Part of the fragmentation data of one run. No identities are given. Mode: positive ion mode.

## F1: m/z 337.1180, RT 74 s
strong (>30%): 130.066
medium (5-30%): 131.069
weak (<5%): 109.030 157.053 167.114 182.077 203.056 203.104 209.947 232.019 249.042 273.039 282.993 284.923 293.084 294.848 301.942 335.158

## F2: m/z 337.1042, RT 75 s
strong (>30%): 130.065 337.108
medium (5-30%): 181.040 272.015 273.136 284.086 307.040 315.879 333.154
weak (<5%): 181.952 214.001 229.058 230.140 263.020 267.913 314.144 332.219 335.190

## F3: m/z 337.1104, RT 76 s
strong (>30%): 118.992 121.080 130.067 131.060 160.062 167.084 219.013 231.019 238.741 240.915 241.223 276.897 295.925 327.057 331.229 335.224
medium (5-30%): 266.922 313.202

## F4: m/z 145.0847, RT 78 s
strong (>30%): 122.017 130.052 143.071 145.082
medium (5-30%): 85.053 98.985 121.105 127.037 138.185

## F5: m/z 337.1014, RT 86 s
strong (>30%): 337.106
medium (5-30%): 130.065
weak (<5%): 100.074 159.974 163.000 176.073 192.892 211.049 219.016 239.042 255.013 257.033 293.930 295.199 300.897 304.000 313.953 314.875

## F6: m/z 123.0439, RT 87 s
strong (>30%): 123.043
medium (5-30%): 84.961
weak (<5%): 120.028

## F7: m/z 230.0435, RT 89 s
strong (>30%): 230.044
medium (5-30%): 105.033 109.058 130.069 183.958 198.134 204.025 207.014 207.050 212.073
weak (<5%): 220.057

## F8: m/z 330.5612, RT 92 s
strong (>30%): 162.055 190.051 208.061 282.029
medium (5-30%): 134.062 144.045 174.021 189.023 202.017 209.061 210.048 228.056 236.023 238.039 256.053 264.014 283.029 300.036

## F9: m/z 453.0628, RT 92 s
strong (>30%): 264.019 282.030 453.062
medium (5-30%): 162.055 165.062 192.031 208.028 208.061 220.029 230.040 238.046 246.012 254.034 256.046 273.026 300.036 359.046 407.152

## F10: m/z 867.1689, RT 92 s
strong (>30%): 282.030 453.062 471.069
medium (5-30%): 220.028 238.037 246.009 264.019 283.036 454.065 455.065 472.079 660.117 661.123
weak (<5%): 202.017 210.045 300.038 457.047 662.115

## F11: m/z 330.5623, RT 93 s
strong (>30%): 162.055 208.058 282.031
medium (5-30%): 163.057 190.047 192.032 202.026 210.043 220.032 236.023 238.039 246.003 254.034 256.045 264.019 281.976 283.033 300.037

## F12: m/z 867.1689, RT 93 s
strong (>30%): 282.030 453.062 471.070 660.114
medium (5-30%): 246.010 256.049 264.019 283.033 300.042 452.988 454.067 455.066 472.076 473.074 661.119
weak (<5%): 162.055 453.557 494.096

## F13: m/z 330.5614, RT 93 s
strong (>30%): 162.055 282.028
medium (5-30%): 144.048 163.060 190.050 192.040 208.060 210.046 238.038 246.005 254.035 256.053 264.019 283.035 300.042 301.044
weak (<5%): 220.032 230.041

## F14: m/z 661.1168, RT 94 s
strong (>30%): 282.028 453.061 471.072
medium (5-30%): 162.051 190.052 208.060 220.025 238.037 252.024 264.018 265.021 273.024 283.036 300.040 454.068 472.077 509.024
weak (<5%): 192.035

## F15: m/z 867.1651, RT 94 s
strong (>30%): 282.028 453.061 454.064 471.070 660.116
medium (5-30%): 202.018 238.040 246.009 264.019 283.033 300.038 472.072 661.118
weak (<5%): 256.049 265.027 266.026 455.061 662.123

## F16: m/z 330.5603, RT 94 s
strong (>30%): 162.055 208.061 282.030
medium (5-30%): 144.046 163.058 190.049 191.054 210.043 220.027 228.055 229.153 238.039 254.039 256.048 264.018 283.033 286.020 300.041

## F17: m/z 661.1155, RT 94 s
strong (>30%): 282.029 453.062 471.070
medium (5-30%): 162.055 208.060 238.038 246.008 252.021 254.031 256.047 264.019 273.027 283.032 300.039 453.557 454.065 472.076
weak (<5%): 202.019

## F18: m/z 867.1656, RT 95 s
strong (>30%): 282.029 453.061 471.072 660.114
medium (5-30%): 246.009 264.020 300.040 454.062 455.066 472.077 661.118 662.119
weak (<5%): 202.017 220.029 256.046 273.030 283.032 698.047

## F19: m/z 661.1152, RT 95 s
strong (>30%): 264.020 282.027 453.061 454.063 471.071
medium (5-30%): 162.054 202.019 208.060 220.029 238.040 256.049 265.021 273.020 283.031 300.037 359.038 455.072 527.033

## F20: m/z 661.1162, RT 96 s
strong (>30%): 282.030 453.063 471.072
medium (5-30%): 162.056 190.052 202.018 208.061 220.029 238.047 246.008 254.036 256.047 264.019 273.023 283.031 300.042 454.064 472.076

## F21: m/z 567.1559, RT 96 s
strong (>30%): 360.105
medium (5-30%): 136.062 170.995 208.058 209.997 230.040 264.019 281.007 282.029 343.048 344.010 360.070 361.113 384.072 416.018 453.070 527.026 564.215

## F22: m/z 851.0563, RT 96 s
strong (>30%): 230.043
medium (5-30%): 231.044 282.027 367.140 409.081 437.032 437.087 438.094 439.001 439.070 439.094 440.064 457.079 465.030 480.516 644.014 646.123 649.025

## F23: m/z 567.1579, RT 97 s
strong (>30%): 360.106
medium (5-30%): 162.053 230.042 231.043 261.062 361.109 362.120 461.554 490.479
weak (<5%): 174.014 190.053 208.058 209.060 248.050 300.036 377.967 453.056 547.041

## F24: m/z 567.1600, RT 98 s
strong (>30%): 230.041 360.106
medium (5-30%): 190.042 208.060 210.047 214.013 224.082 225.982 260.249 281.008 284.026 319.063 361.105 428.985 437.076 440.997 453.082 497.502

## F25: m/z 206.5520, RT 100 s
strong (>30%): 162.054
medium (5-30%): 116.049 144.046 190.049
weak (<5%): 132.044 134.058

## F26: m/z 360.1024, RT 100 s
strong (>30%): 360.106
medium (5-30%): 127.084 130.065 130.910 144.046 155.082 169.072 237.030 238.035 247.129 260.998 275.980 308.053 331.230 335.216 338.925 349.865
weak (<5%): 351.424

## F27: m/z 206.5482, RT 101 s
strong (>30%): 162.055
medium (5-30%): 190.050
weak (<5%): 105.033 116.048 118.067 134.059 147.044 148.037

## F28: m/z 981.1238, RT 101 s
strong (>30%): 360.103
medium (5-30%): 359.944 361.111 452.978 468.461 482.135 483.971 526.965 559.671 570.075 602.354 613.353 622.010 650.875 671.951 684.819 716.830 745.043

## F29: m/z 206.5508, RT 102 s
strong (>30%): 162.055
medium (5-30%): 190.050
weak (<5%): 88.023 119.981 128.985 129.058 130.066 130.131 132.076 148.040 161.013 163.054 170.061 180.949 184.967 195.977

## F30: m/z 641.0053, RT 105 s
strong (>30%): 133.050 136.922 232.029 236.963 318.933 323.963 369.996 387.930 444.068 450.470 483.182 514.315 547.756 548.893 569.916 602.020 603.043 615.022

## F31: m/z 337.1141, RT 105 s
strong (>30%): 130.064
medium (5-30%): 120.078 127.029 128.048 145.028 176.072 177.073 207.090 221.037 232.046 242.884 242.941 249.150 276.862 278.097 303.265 307.113 313.210

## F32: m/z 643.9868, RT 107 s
strong (>30%): 200.935 205.057 244.097 366.009 391.810 418.983 479.179 489.768 494.109 504.221 513.095 532.399 602.014 608.897 620.756 640.798 640.975 641.505

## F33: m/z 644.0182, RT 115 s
strong (>30%): 644.011
medium (5-30%): 130.064 602.023 641.002
weak (<5%): 224.949 281.956 286.312 311.952 359.093 410.966 432.893 475.088 522.011 531.933 533.535 535.413 547.049 593.007

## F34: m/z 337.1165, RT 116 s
strong (>30%): 130.065
medium (5-30%): 81.036 131.069 145.029 155.010 176.071 201.159 209.983 216.098 219.018 267.095 268.239 290.085 295.192 313.166 320.109 331.226 331.890

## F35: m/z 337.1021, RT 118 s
strong (>30%): 337.105
medium (5-30%): 130.067 176.071 184.085 192.064 252.141 289.096 308.078 310.928 331.224 335.102
weak (<5%): 81.033 176.093 246.074 297.058 318.182 319.115 329.215

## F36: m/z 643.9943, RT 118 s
strong (>30%): 218.924 259.171 283.078 351.947 383.005 395.898 423.093 434.989 443.320 492.423 537.987 544.157 601.461 602.015 603.028 637.983 641.004 641.519

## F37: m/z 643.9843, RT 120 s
strong (>30%): 163.000 261.030 324.814 439.896 482.107 503.837 505.062 516.951 530.703 531.132 537.090 546.333 565.461 602.030 603.041 640.989 641.034 641.499

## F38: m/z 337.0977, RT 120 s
strong (>30%): 120.079 124.075 141.042 146.992 155.055 177.071 191.023 194.096 202.058 226.083 237.025 243.134 246.200 249.098 268.921 275.088 328.174 335.185

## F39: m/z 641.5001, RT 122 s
strong (>30%): 602.027 641.496
medium (5-30%): 147.952 196.107 310.950 352.842 380.239 393.707 427.355 454.193 487.027 517.899 536.626 538.083 568.915 587.484 602.634 610.357

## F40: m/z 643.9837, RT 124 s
strong (>30%): 183.952 248.804 271.059 314.067 323.025 467.047 472.056 602.022 641.013
medium (5-30%): 223.073 285.167 329.966 372.000 440.882 499.989 563.070 564.822 567.134

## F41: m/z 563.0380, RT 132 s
strong (>30%): 271.032 293.013
medium (5-30%): 156.011 237.987 248.030 266.038 272.042 294.019 295.014 297.148 311.027 346.034 383.950 436.984 476.688
weak (<5%): 239.046 457.861 501.065

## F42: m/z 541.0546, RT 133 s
strong (>30%): 156.011 271.033
medium (5-30%): 157.016 271.944 272.030 273.028 348.976 363.003
weak (<5%): 153.080 187.020 229.906 232.080 241.036 320.690 344.908 429.044 443.173 467.825

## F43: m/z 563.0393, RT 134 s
strong (>30%): 293.013
medium (5-30%): 271.027 294.018 311.025 345.003
weak (<5%): 156.009 246.937 273.046 294.988 295.012 301.070 313.167 394.060 475.390 500.309 519.021 523.120 526.868

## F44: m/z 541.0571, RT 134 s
strong (>30%): 156.011 271.033
medium (5-30%): 140.019 157.016 158.017 224.017 272.030 273.024 290.017 323.145 440.047
weak (<5%): 170.032 303.965 363.008 386.474 436.909 439.943 490.673

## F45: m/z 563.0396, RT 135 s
strong (>30%): 293.009
medium (5-30%): 177.134 215.072 271.030 290.062 294.017 295.009 311.031 319.933 320.003 352.187 363.007 380.792 435.999 448.051 520.371 521.031 543.521

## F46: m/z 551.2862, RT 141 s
strong (>30%): 551.289
medium (5-30%): 112.115 129.138 145.067 221.053 238.096 249.070 253.016 265.073 267.027 283.097 303.194 307.059 315.025 382.884 415.134 435.197 494.145

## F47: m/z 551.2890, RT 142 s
strong (>30%): 551.286
medium (5-30%): 100.076 110.094 112.112 129.139 132.083 153.004 171.145 254.037 281.083 302.120 337.108 351.023 391.727 402.881 471.432 480.112 484.512

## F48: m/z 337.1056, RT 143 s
strong (>30%): 337.105
medium (5-30%): 99.042 129.100 185.059 208.117 215.139 227.097 240.068 320.114 329.111 331.225
weak (<5%): 86.094 95.085 159.090 161.061 175.071 252.102 265.227

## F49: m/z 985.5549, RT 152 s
strong (>30%): 493.283
medium (5-30%): 464.255 494.280 495.297 515.146 623.043 624.907 627.903 641.244 677.951 846.992 921.520
weak (<5%): 512.945 616.926 623.364 690.986 692.895 940.478

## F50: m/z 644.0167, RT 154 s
strong (>30%): 644.009
medium (5-30%): 602.025 603.040 612.226 623.029 641.003
weak (<5%): 177.033 251.065 265.913 337.096 361.048 411.922 418.741 500.087 535.386 539.388 562.012 622.020

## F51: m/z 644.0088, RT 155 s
strong (>30%): 644.007
medium (5-30%): 149.058 233.076 290.053 411.739 416.049 465.526 466.431 472.478 477.990 498.752 501.730 513.985 537.241 579.071 601.982 602.947 641.003

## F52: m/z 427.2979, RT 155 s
strong (>30%): 215.139
medium (5-30%): 132.110 178.997 189.051 211.153 215.019 216.139 218.088 218.130 231.174 243.059 259.088 270.140 270.182 308.205 321.188 337.208 369.828

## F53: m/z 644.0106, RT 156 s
strong (>30%): 644.010
medium (5-30%): 78.041 86.093 251.101 271.136 329.194 334.038 360.113 389.102 408.973 454.092 564.659 578.694 602.011 626.337 637.966 640.993 641.505

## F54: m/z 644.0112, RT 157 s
strong (>30%): 644.007
medium (5-30%): 127.089 214.911 335.960 362.121 395.897 411.076 465.068 482.754 526.627 562.009 623.040 641.002 642.296
weak (<5%): 115.089 491.841 613.116 641.286

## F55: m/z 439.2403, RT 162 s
strong (>30%): 147.045 204.101 275.173 292.204 439.236
medium (5-30%): 112.113 119.050 129.141 148.047 205.105 206.120 218.117 221.127 268.135 274.196 293.203 294.209 338.107

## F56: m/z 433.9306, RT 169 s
strong (>30%): 147.045 204.103 292.203
medium (5-30%): 110.072 119.048 120.080 146.164 187.108 221.127 234.058 235.112 249.055 275.175 331.135 338.212 387.446 407.977 431.237

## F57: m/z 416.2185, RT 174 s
strong (>30%): 294.156 416.220
medium (5-30%): 205.099 216.006 221.125 226.989 235.126 257.127 271.181 282.059 289.189 295.165 296.159 309.158 326.173 340.055 369.977 392.894

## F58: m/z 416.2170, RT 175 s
strong (>30%): 294.154 416.216
medium (5-30%): 118.992 166.088 179.088 192.109 201.907 222.144 293.149 295.160 296.877 309.204 327.727 339.217 361.230 366.450 393.861 397.073

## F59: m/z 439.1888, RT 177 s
strong (>30%): 422.162 439.189
medium (5-30%): 137.056 147.045 176.065 201.054 229.156 237.094 256.059 257.070 263.070 291.065 295.097 296.106 298.121 323.100 324.093 365.133

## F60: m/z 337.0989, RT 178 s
strong (>30%): 83.062 111.884 140.070 155.013 158.023 177.107 179.073 192.072 197.016 200.134 200.927 215.091 275.146 297.047 297.100 308.149 331.214 335.021

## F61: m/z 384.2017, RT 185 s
strong (>30%): 260.128 384.203
medium (5-30%): 87.034 138.096 177.117 182.087 201.111 208.943 214.126 229.017 230.803 253.114 259.115 261.131 274.022 337.094 367.124 382.025

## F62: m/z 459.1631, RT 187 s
strong (>30%): 232.071 459.163
medium (5-30%): 177.058 194.125 221.996 278.029 308.910 331.045 359.073 361.159 371.133 371.174 380.110 390.099 397.298 400.940 454.453 457.171

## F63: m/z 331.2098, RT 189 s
strong (>30%): 331.208
medium (5-30%): 86.097 101.129 106.070 131.087 149.063 167.145 177.005 185.116 223.011 252.954 255.054 273.005 280.147 297.087 301.673 312.141 329.090

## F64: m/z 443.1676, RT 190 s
strong (>30%): 443.166
medium (5-30%): 86.097 145.029 177.058 267.173
weak (<5%): 132.100 146.031 147.048 166.089 223.886 241.971 256.966 268.169 285.131 287.119 326.197 337.105 394.016

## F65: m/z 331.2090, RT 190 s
strong (>30%): 331.211
medium (5-30%): 84.953 149.055 174.964 180.982 207.122 224.063 249.862 250.220 257.128 268.045 296.936 303.149 312.059 329.193
weak (<5%): 95.085 121.099 255.096

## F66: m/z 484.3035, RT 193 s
strong (>30%): 484.303
medium (5-30%): 133.103 173.094 177.054 180.085 193.157 208.100 231.086 262.892 268.101 299.951 307.136 308.048 439.131 444.009 446.212 465.957 466.294

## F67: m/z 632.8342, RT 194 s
strong (>30%): 229.155
medium (5-30%): 120.081 187.144 188.146 215.138 217.138 230.157 389.182 476.220
weak (<5%): 183.152 258.138 300.193 362.212 474.738 508.214 536.250 567.277 570.340

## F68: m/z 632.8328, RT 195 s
strong (>30%): 229.156
medium (5-30%): 120.081 187.148 217.125 219.146 226.119 231.157 263.142 270.113 279.001 300.189 421.452 423.399 460.233 487.450 488.019 515.279 518.276

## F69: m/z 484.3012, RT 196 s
strong (>30%): 484.305
medium (5-30%): 110.070 140.068 173.095 214.168 297.063 304.178 372.702 378.160 421.290 425.061 438.288 439.303 463.015 466.293 467.297 469.717 473.739

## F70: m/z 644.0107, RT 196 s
strong (>30%): 644.008
medium (5-30%): 118.090 145.005 147.043 215.135 233.108 267.153 311.119 353.958 398.933 402.934 414.752 415.018 517.602 595.568 602.005 634.311 641.511

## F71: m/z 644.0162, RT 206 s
strong (>30%): 644.009
medium (5-30%): 90.977 285.114 314.068 328.005 355.000 405.018 428.982 433.170 453.936 474.543 496.149 538.567 592.784 602.031 626.292 640.995 641.345

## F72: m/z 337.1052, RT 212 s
strong (>30%): 337.105
medium (5-30%): 86.095 210.885 219.060 224.815 266.078 277.043 304.104 306.166 315.107
weak (<5%): 84.959 119.084 156.074 157.029 204.927 205.882 235.071 326.889

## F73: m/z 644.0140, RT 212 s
strong (>30%): 644.012
medium (5-30%): 153.972 161.065 181.048 192.868 219.131 242.174 265.899 266.991 270.911 329.037 421.068 435.189 464.195 481.513 569.845 602.739 641.093

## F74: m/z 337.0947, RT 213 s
strong (>30%): 186.165 211.861 269.113 298.024 303.150 309.155 315.113
medium (5-30%): 161.101 206.095 213.166 219.065 236.159 250.016 252.087 299.074 304.942 312.135 316.142

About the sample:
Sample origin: Homo sapiens
Acquired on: impact
Study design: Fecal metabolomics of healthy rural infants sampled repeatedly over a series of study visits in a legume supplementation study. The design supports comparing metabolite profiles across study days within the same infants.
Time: day 6
Method: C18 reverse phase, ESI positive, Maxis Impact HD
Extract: ethanol-water (9:1)
Material: feces
Clinical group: healthy
Study: Malawi Legume Study
